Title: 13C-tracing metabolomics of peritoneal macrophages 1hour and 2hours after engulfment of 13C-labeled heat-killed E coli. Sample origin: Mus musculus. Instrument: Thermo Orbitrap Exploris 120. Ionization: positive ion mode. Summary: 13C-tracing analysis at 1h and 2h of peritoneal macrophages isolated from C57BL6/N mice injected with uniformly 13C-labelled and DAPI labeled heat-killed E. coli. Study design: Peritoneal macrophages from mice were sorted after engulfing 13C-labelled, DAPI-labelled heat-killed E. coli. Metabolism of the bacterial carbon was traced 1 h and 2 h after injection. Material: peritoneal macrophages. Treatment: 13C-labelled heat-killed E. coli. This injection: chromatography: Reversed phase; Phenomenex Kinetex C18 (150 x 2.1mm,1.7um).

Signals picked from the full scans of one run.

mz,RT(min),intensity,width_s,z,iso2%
790.575,3.72,1.9e5,2,-,-
711.542,3.72,9.5e4,2,-,-
721.594,3.72,8.0e4,2,-,-
831.571,3.72,5.9e4,2,-,-
216.150,3.73,8.6e5,1,-,-
221.201,3.73,6.5e5,1,-,-
242.165,3.73,6.5e5,1,-,-
306.895,3.73,6.0e5,1,-,-
270.196,3.73,5.8e5,1,-,-
238.907,3.73,5.0e5,1,-,-
247.217,3.73,2.4e5,1,-,-
397.325,3.73,1.6e5,2,-,-
381.330,3.73,1.4e5,4,-,-
200.972,3.73,1.0e6,6,-,-
94.545,3.73,5.8e5,1,-,-
317.925,3.73,2.6e5,2,-,-
211.946,3.73,2.1e5,1,-,-
224.989,3.74,7.8e5,2,-,-
182.962,3.74,5.6e5,5,-,-
315.929,3.74,5.4e5,2,-,-
142.987,3.74,4.5e5,4,-,-
101.010,3.74,4.3e5,1,-,-
309.900,3.74,3.8e5,2,-,-
133.032,3.74,3.7e5,4,-,-
221.994,3.74,3.6e5,4,-,-
343.924,3.74,3.3e5,2,-,-
482.361,3.74,2.7e5,5,-,-
257.940,3.74,2.3e5,1,-,-
357.877,3.74,2.2e5,1,-,-
322.888,3.74,2.1e5,1,-,-
178.982,3.74,2.1e5,3,-,-
324.884,3.74,2.0e5,2,-,-
320.908,3.74,1.9e5,1,-,-
298.966,3.74,1.9e5,1,-,-
292.913,3.74,1.6e5,2,-,-
113.528,3.74,1.5e5,2,-,-
720.591,3.74,1.3e5,4,-,-
352.291,3.74,1.1e5,1,-,-
91.009,3.74,1.1e6,3,-,-
95.044,3.74,9.1e5,3,-,-
94.546,3.74,8.5e5,2,-,-
211.011,3.74,7.1e5,3,-,-
108.518,3.74,6.7e5,4,-,-
187.981,3.74,6.6e5,2,-,-
114.558,3.74,5.4e5,3,-,-
92.006,3.74,5.1e5,2,-,-
145.981,3.74,3.5e5,3,-,-
176.952,3.74,2.3e5,3,-,-
407.847,3.74,1.8e5,1,-,-
215.983,3.74,1.8e5,6,-,-
127.968,3.74,1.7e5,1,-,-
508.376,3.74,9.7e4,1,-,-
133.033,3.74,1.0e6,3,-,-
334.912,3.74,9.9e5,2,-,-
174.957,3.74,9.7e5,2,-,-
293.885,3.74,9.0e5,2,-,-
291.890,3.74,8.5e5,2,-,-
354.932,3.74,6.6e5,3,1,-
94.547,3.74,5.7e5,1,-,-
120.526,3.74,4.9e5,3,-,-
412.741,3.74,3.9e5,3,2,-
311.896,3.74,3.8e5,2,-,-
273.917,3.74,3.6e5,1,-,-
160.984,3.74,3.4e5,4,-,-
93.503,3.74,2.5e5,2,-,-
411.821,3.74,2.5e5,2,-,-
322.883,3.74,1.7e5,4,-,-
210.013,3.74,1.7e5,2,-,-
314.944,3.74,1.7e5,1,-,-
392.756,3.74,1.7e5,1,-,-
140.962,3.75,7.8e5,2,-,-
400.764,3.75,7.8e5,3,2,-
307.900,3.75,6.4e5,2,-,-
123.041,3.75,6.3e5,2,-,-
332.911,3.75,6.2e5,2,-,-
153.993,3.75,5.9e5,3,-,-
102.509,3.75,5.1e5,2,-,-
163.965,3.75,4.8e5,3,-,-
91.006,3.75,4.7e5,3,-,-
121.023,3.75,4.7e5,2,-,-
182.022,3.75,4.4e5,2,-,-
133.975,3.75,4.4e5,3,-,-
152.047,3.75,4.2e5,3,-,-
430.748,3.75,4.1e5,2,1,-
434.298,3.75,3.9e5,2,-,-
169.046,3.75,3.9e5,2,-,-
320.887,3.75,3.7e5,4,-,-
92.005,3.75,3.6e5,3,-,-
261.465,3.75,3.5e5,4,-,-
142.984,3.75,3.3e5,2,-,-
255.939,3.75,3.1e5,2,-,-
163.491,3.75,3.1e5,4,-,-
114.518,3.75,3.0e5,3,-,-
177.981,3.75,2.9e5,4,-,-
169.984,3.75,2.7e5,4,-,-
404.236,3.75,2.6e5,3,-,-
128.019,3.75,2.6e5,2,-,-
336.908,3.75,2.6e5,2,-,-
70.991,3.75,2.4e5,4,-,-
411.759,3.75,2.3e5,4,-,-
113.515,3.75,2.3e5,2,-,-
160.971,3.75,2.2e5,3,-,-
296.966,3.75,2.1e5,3,-,-
147.952,3.75,2.0e5,2,-,-
288.892,3.75,1.9e5,4,-,-
134.032,3.75,1.9e5,3,-,-
116.972,3.75,1.7e5,2,-,-
486.268,3.75,1.7e5,2,-,-
485.269,3.75,1.6e5,2,-,-
178.949,3.75,1.5e5,4,-,-
113.518,3.75,1.1e6,3,-,-
435.306,3.75,1.0e6,3,2,-
92.504,3.75,1.0e6,3,-,-
185.983,3.75,9.3e5,2,-,-
100.011,3.75,9.0e5,3,-,-
291.885,3.75,6.7e5,2,-,-
78.999,3.75,5.6e5,3,-,-
101.012,3.75,5.4e5,2,-,-
411.740,3.75,5.4e5,2,-,-
418.748,3.75,5.4e5,3,-,-
134.530,3.75,5.4e5,2,-,-
343.286,3.75,5.3e5,5,-,-
83.536,3.75,5.3e5,2,-,-
101.010,3.75,5.2e5,2,-,-
132.032,3.75,4.9e5,4,-,-
190.978,3.75,4.8e5,2,-,-
312.943,3.75,4.7e5,2,-,-
98.961,3.75,4.3e5,2,-,-
123.049,3.75,3.7e5,2,-,-
286.892,3.75,3.6e5,2,-,-
426.319,3.75,3.3e5,2,-,-
83.038,3.75,3.3e5,2,-,-
157.988,3.75,3.3e5,4,-,-
436.303,3.75,3.2e5,3,2,-
407.825,3.75,3.2e5,2,-,-
213.010,3.75,3.1e5,3,-,-
424.767,3.75,3.0e5,4,-,-
190.489,3.75,3.0e5,3,-,-
153.959,3.75,2.9e5,3,-,-
309.895,3.75,2.8e5,2,-,-
409.826,3.75,2.8e5,2,-,-
79.997,3.75,2.7e5,3,-,-
271.894,3.75,2.5e5,3,-,-
83.039,3.75,2.4e5,1,-,-
327.919,3.75,2.4e5,1,-,-
124.964,3.75,2.3e5,3,-,-
402.735,3.75,2.2e5,4,-,-
189.489,3.75,2.1e5,3,-,-
88.004,3.75,2.1e5,2,-,-
119.957,3.75,1.9e5,3,-,-
403.754,3.75,1.8e5,2,-,-
230.005,3.75,1.6e5,3,-,-
198.017,3.75,1.5e5,3,-,-
112.517,3.76,1.1e6,3,-,-
184.485,3.76,8.1e5,2,-,-
131.035,3.76,8.1e5,1,-,-
143.997,3.76,7.6e5,2,-,-
406.748,3.76,5.5e5,2,2,-
407.346,3.76,5.0e5,1,-,-
70.013,3.76,5.0e5,2,-,-
313.929,3.76,4.9e5,3,-,-
142.959,3.76,4.8e5,4,-,-
208.015,3.76,3.9e5,2,-,-
82.022,3.76,3.8e5,2,-,-
102.533,3.76,3.7e5,2,-,-
403.743,3.76,3.6e5,3,2,-
139.018,3.76,3.4e5,4,-,-
398.341,3.76,3.2e5,3,-,-
79.018,3.76,2.9e5,2,-,-
120.536,3.76,2.9e5,3,-,-
175.480,3.76,2.9e5,3,-,-
419.756,3.76,2.9e5,2,-,-
144.989,3.76,2.8e5,2,-,-
174.999,3.76,2.7e5,2,-,-
181.994,3.76,2.6e5,2,-,-
326.937,3.76,2.4e5,2,-,-
100.957,3.76,2.2e5,2,-,-
133.030,3.76,2.1e5,2,-,-
249.957,3.76,2.0e5,4,-,-
405.740,3.76,1.9e5,4,-,-
206.018,3.76,1.6e5,5,-,-
223.985,3.76,1.4e5,2,-,-
434.306,3.76,8.0e5,3,2,-
305.899,3.76,7.9e5,5,-,-
433.298,3.76,4.5e5,3,2,-
96.515,3.76,4.0e5,5,-,-
154.486,3.76,4.0e5,2,-,-
424.748,3.76,3.7e5,2,-,-
401.762,3.76,3.2e5,2,-,-
155.975,3.76,2.9e5,3,-,-
377.727,3.76,2.8e5,3,-,-
161.995,3.76,2.6e5,4,-,-
187.994,3.76,2.3e5,3,-,-
157.994,3.76,2.1e5,5,-,-
202.996,3.76,2.1e5,3,-,-
272.902,3.76,1.8e5,2,-,-
421.772,3.76,1.7e5,2,-,-
399.764,3.77,1.0e6,3,2,-
108.023,3.77,1.0e6,4,-,-
224.012,3.77,7.2e5,5,-,-
196.017,3.77,6.9e5,11,-,-
200.996,3.77,6.8e5,30,-,-
119.514,3.77,6.3e5,2,-,-
91.028,3.77,6.0e5,3,-,-
326.920,3.77,4.3e5,4,-,-
524.371,3.77,4.0e5,3,-,-
203.022,3.77,3.9e5,4,-,-
97.969,3.77,3.8e5,4,-,-
98.015,3.77,2.7e5,4,-,-
135.970,3.77,2.6e5,3,-,-
130.035,3.77,2.5e5,4,-,-
290.913,3.77,2.2e5,3,-,-
179.985,3.77,2.1e5,4,-,-
108.524,3.77,1.7e5,2,-,-
389.727,3.77,1.6e5,5,-,-
183.986,3.77,8.4e5,9,-,-
155.991,3.77,7.7e5,11,-,-
131.022,3.77,6.9e5,2,-,-
175.492,3.77,6.8e5,3,-,-
181.996,3.77,6.1e5,3,-,-
104.030,3.77,4.6e5,2,-,-
200.000,3.77,4.4e5,5,-,-
285.894,3.77,3.4e5,5,-,-
412.242,3.77,3.2e5,3,-,-
150.996,3.77,3.2e5,4,-,-
213.946,3.77,3.0e5,2,-,-
107.518,3.77,2.6e5,4,-,-
129.979,3.77,2.3e5,4,-,-
341.924,3.77,2.3e5,4,-,-
366.798,3.77,2.1e5,2,-,-
336.278,3.77,1.9e5,3,-,-
109.524,3.78,1.0e6,6,-,-
125.964,3.78,5.0e5,4,-,-
196.994,3.78,4.0e5,3,-,-
154.475,3.78,3.2e5,4,-,-
193.006,3.78,2.9e5,3,-,-
174.988,3.78,2.3e5,1,-,-
137.964,3.78,2.1e5,3,-,-
118.017,3.78,2.0e5,4,-,-
235.960,3.78,1.5e5,3,-,-
355.877,3.78,1.3e5,3,-,-
423.740,3.78,1.2e5,2,-,-
131.035,3.78,6.6e5,1,-,-
131.023,3.78,3.9e5,3,-,-
142.967,3.78,3.8e5,3,-,-
193.999,3.78,3.1e5,2,-,-
310.162,3.78,2.5e5,5,-,-
122.964,3.78,1.8e5,7,-,-
398.842,3.78,1.8e5,2,-,-
181.978,3.78,1.7e5,2,-,-
202.509,3.78,1.7e5,1,-,-
300.897,3.78,1.0e5,3,-,-
125.530,3.79,7.0e5,3,-,-
149.988,3.79,6.7e5,3,-,-
127.972,3.79,3.2e5,3,-,-
133.975,3.79,2.8e5,4,-,-
168.999,3.79,2.7e5,3,-,-
82.022,3.79,2.4e5,4,-,-
117.026,3.79,2.3e5,2,-,-
246.862,3.79,2.0e5,2,-,-
318.887,3.79,5.9e5,10,-,-
105.016,3.79,5.1e5,5,-,-
137.038,3.79,5.1e5,3,-,-
155.987,3.79,3.0e5,4,-,-
98.016,3.79,2.8e5,8,-,-
137.987,3.79,2.8e5,5,-,-
117.024,3.79,2.7e5,4,-,-
115.527,3.79,2.3e5,1,-,-
247.468,3.79,2.3e5,2,-,-
70.013,3.79,2.3e5,5,-,-
89.003,3.79,2.2e5,2,-,-
156.011,3.79,1.7e5,4,-,-
225.987,3.79,1.2e5,2,-,-
201.975,3.79,1.0e5,1,-,-
90.005,3.79,7.1e5,3,-,-
131.930,3.79,4.3e5,5,-,-
139.041,3.79,2.8e5,4,-,-
295.871,3.79,2.1e5,3,-,-
96.011,3.79,1.9e5,8,-,-
392.756,3.79,1.6e5,1,-,-
160.972,3.79,1.5e5,4,-,-
72.937,3.79,1.5e5,2,-,-
129.536,3.80,3.8e5,6,-,-
157.974,3.80,2.4e5,5,-,-
170.961,3.80,2.3e5,4,-,-
214.004,3.80,1.4e5,2,-,-
84.081,3.80,9.1e5,12,-,-
172.006,3.81,4.3e5,22,-,-
197.037,3.81,2.8e5,9,-,-
170.096,3.81,1.4e5,2,-,-
174.953,3.81,1.0e6,8,-,-
346.009,3.81,2.1e5,3,-,-
215.980,3.81,2.0e5,2,-,-
168.484,3.82,2.9e5,6,-,-
247.943,3.82,1.7e5,8,-,-
255.232,3.82,1.4e5,4,-,-
213.983,3.82,4.0e5,6,-,-
259.894,3.82,3.1e5,4,-,-
101.012,3.82,1.5e5,7,-,-
241.884,3.83,6.1e5,4,-,-
199.975,3.83,2.9e5,2,-,-
201.976,3.83,2.8e5,2,-,-
280.915,3.83,2.6e5,4,-,-
105.520,3.83,1.9e5,3,-,-
252.973,3.83,1.9e5,6,-,-
277.860,3.83,1.9e5,10,-,-
219.019,3.83,1.5e5,3,-,-
159.965,3.83,1.1e5,3,-,-
119.029,3.83,3.1e5,5,-,-
396.903,3.83,2.9e5,5,-,-
250.972,3.83,1.8e5,3,-,-
294.000,3.83,1.2e5,3,-,-
131.035,3.83,5.4e5,1,-,-
114.964,3.83,4.9e5,25,-,-
191.001,3.83,2.3e5,5,-,-
72.937,3.83,1.4e5,5,-,-
133.927,3.83,1.4e5,6,-,-
119.536,3.84,6.7e5,33,-,-
107.020,3.84,3.4e5,4,-,-
89.011,3.84,3.2e5,5,-,-
83.536,3.84,2.1e5,5,-,-
181.996,3.85,2.2e5,5,-,-
131.023,3.86,2.7e5,4,-,-
91.009,3.86,2.4e5,1,-,-
166.983,3.86,1.3e5,2,-,-
174.021,3.86,1.1e5,10,-,-
112.528,3.86,4.7e5,11,-,-
173.030,3.86,2.0e5,10,-,-
199.029,3.86,2.0e5,16,-,-
166.954,3.86,1.6e5,3,-,-
197.001,3.86,1.4e5,3,-,-
183.010,3.87,7.8e4,3,-,-
288.892,3.87,1.4e5,3,-,-
247.468,3.87,1.3e5,2,-,-
295.871,3.87,1.3e5,5,-,-
83.038,3.87,1.1e5,2,-,-
329.919,3.88,1.2e5,3,-,-
91.009,3.88,1.4e5,3,-,-
185.983,3.88,1.0e5,9,-,-
312.943,3.88,9.9e4,5,-,-
145.985,3.88,8.1e4,3,-,-
131.035,3.88,2.7e5,1,-,-
320.884,3.88,1.5e5,6,-,-
156.011,3.88,1.3e5,2,-,-
105.520,3.89,1.6e5,3,-,-
359.819,3.89,1.5e5,4,-,-
123.049,3.89,1.4e5,1,-,-
114.022,3.89,1.2e5,6,-,-
78.500,3.89,1.1e5,2,-,-
133.033,3.89,1.4e5,2,-,-
249.939,3.89,9.7e4,2,-,-
316.891,3.89,7.7e4,3,-,-
355.876,3.89,7.6e4,20,-,-
225.987,3.90,7.4e4,2,-,-
96.961,3.90,1.7e5,9,-,-
261.465,3.90,1.2e5,4,-,-
143.959,3.91,2.5e5,5,-,-
114.961,3.91,1.0e5,3,-,-
74.060,3.91,9.5e4,4,-,-
154.996,3.91,7.5e4,2,-,-
158.003,3.91,9.1e5,28,-,-
133.927,3.91,7.4e4,19,-,-
79.997,3.91,5.2e4,3,-,-
113.518,3.92,9.5e4,6,-,-
121.966,3.92,9.2e4,9,-,-
160.972,3.92,8.0e4,3,-,-
208.021,3.92,7.2e4,2,-,-
283.911,3.92,1.5e5,2,-,-
79.018,3.92,1.2e5,7,-,-
300.920,3.92,1.1e5,3,-,-
172.991,3.92,1.0e5,2,-,-
173.959,3.92,7.6e4,2,-,-
138.480,3.92,1.9e5,10,-,-
125.536,3.92,8.3e4,7,-,-
269.211,3.92,7.4e4,3,-,-
119.029,3.93,2.6e5,5,-,-
213.946,3.93,1.3e5,5,-,-
121.023,3.93,1.2e5,5,-,-
117.026,3.93,8.8e4,10,-,-
215.980,3.93,7.3e4,5,-,-
170.488,3.93,6.6e4,2,-,-
89.003,3.93,1.3e5,5,-,-
369.352,3.93,1.0e5,10,-,-
166.954,3.93,9.2e4,4,-,-
139.988,3.94,1.1e6,6,-,-
116.524,3.94,5.6e5,8,-,-
193.504,3.94,1.0e5,6,-,-
109.516,3.94,1.2e5,2,-,-
135.970,3.94,1.1e5,4,-,-
118.017,3.94,6.1e4,2,-,-
182.988,3.95,2.0e5,3,-,-
131.035,3.95,1.8e5,2,-,-
154.994,3.95,1.5e5,3,-,-
182.990,3.95,1.3e5,4,-,-
202.016,3.95,7.8e4,12,-,-
111.541,3.95,6.9e4,3,-,-
181.996,3.96,1.9e5,2,-,-
341.924,3.96,8.3e4,2,-,-
182.979,3.96,9.9e4,1,-,-
172.995,3.96,8.6e4,8,-,-
